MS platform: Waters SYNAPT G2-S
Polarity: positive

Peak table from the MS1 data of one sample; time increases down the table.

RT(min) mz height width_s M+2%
8.88 398.094 3.2e4 12 -
8.88 354.104 1.3e4 21 -
8.88 245.107 1.0e4 21 -
8.88 413.177 9.6e3 16 -
8.88 408.054 9.1e3 16 -
8.88 208.088 8.3e3 16 -
8.88 149.014 8.0e3 12 -
8.88 236.080 7.6e3 21 -
8.94 186.106 2.3e6 12 3
8.94 230.096 1.1e6 12 4
8.94 497.137 4.2e5 12 15
8.94 127.033 3.6e5 12 3
8.94 459.182 2.8e5 12 -
8.94 495.123 2.1e5 16 -
8.94 176.128 1.2e5 16 -
8.94 185.097 3.9e4 16 -
8.94 297.144 1.7e4 16 -
8.94 229.087 1.7e4 16 -
8.94 436.050 1.7e4 16 18
8.94 224.062 1.2e4 21 -
8.94 244.075 1.1e4 16 -
8.94 392.060 1.0e4 16 -
8.94 282.067 8.0e3 16 -
9.02 203.139 2.5e5 14 -
9.02 245.161 6.7e4 17 -
9.02 144.066 1.1e4 14 -
9.08 160.097 1.6e5 17 -
9.08 100.076 1.9e4 17 -
9.08 306.007 1.8e4 22 -
9.08 758.219 1.4e4 33 55
9.08 832.237 1.1e4 33 -
9.08 833.238 9.5e3 33 -
9.08 834.236 8.1e3 33 25
9.08 684.201 7.8e3 59 57
9.16 283.062 3.1e4 17 11
9.23 363.986 3.1e5 30 -
9.23 270.064 1.8e5 14 -
9.23 252.053 9.8e4 14 -
9.23 290.009 7.9e4 14 -
9.23 201.934 1.9e4 17 -
9.23 204.032 1.9e4 14 -
9.23 138.022 1.5e4 14 -
9.23 126.023 1.4e4 17 -
9.23 493.154 1.2e4 14 -
9.31 241.095 1.4e4 16 -
9.31 590.610 8.8e3 17 -
9.37 375.011 1.1e4 16 -
9.37 190.891 8.4e3 21 -
9.43 243.944 6.4e4 16 -
9.43 365.984 5.4e4 21 -
9.43 245.943 1.1e4 33 -
9.51 136.941 1.4e5 21 12
9.51 332.893 8.5e4 21 -
9.51 234.917 8.4e4 21 -
9.51 195.977 7.5e4 17 -
9.51 372.828 4.1e4 21 35
9.51 470.805 2.5e4 21 41
9.51 666.758 2.3e4 21 60
9.51 804.669 2.1e4 21 91
9.51 412.763 2.0e4 34 39
9.51 568.782 1.9e4 21 57
9.51 608.716 1.5e4 25 67
9.51 510.740 1.4e4 25 51
9.51 290.883 1.3e4 21 -
9.51 330.818 1.3e4 29 -
9.51 706.694 1.2e4 21 75
9.51 762.659 9.8e3 21 -
9.51 428.794 9.6e3 25 -
9.51 846.602 9.2e3 17 -
9.51 316.785 8.7e3 38 -
9.51 624.747 8.7e3 21 -
9.51 526.770 8.6e3 25 -
9.51 746.628 8.4e3 21 92
9.51 844.605 7.7e3 17 -
9.57 176.876 1.1e6 29 20
9.57 165.967 2.2e5 12 -
9.57 361.920 6.2e4 12 -
9.57 263.943 5.2e4 12 -
9.57 528.847 3.5e4 17 47
9.57 167.965 2.4e4 12 -
9.57 334.892 2.2e4 21 -
9.57 430.871 2.1e4 17 -
9.57 236.915 1.7e4 21 -
9.57 626.826 1.5e4 17 -
9.57 180.872 1.3e4 29 -
9.57 764.736 1.2e4 21 -
9.57 766.734 1.1e4 21 -
9.57 486.837 9.5e3 21 -
9.57 628.824 9.2e3 17 -
9.57 246.004 8.0e3 12 -
9.57 432.869 7.8e3 14 -
9.72 469.095 3.7e4 17 -
9.72 314.787 2.6e4 38 -
9.72 452.698 1.7e4 42 -
9.72 370.753 1.6e4 38 -
9.72 140.995 1.6e4 12 -
9.72 507.051 1.3e4 17 -
9.72 454.697 8.3e3 17 -
9.72 550.674 8.0e3 38 -
9.72 202.067 7.9e3 12 -
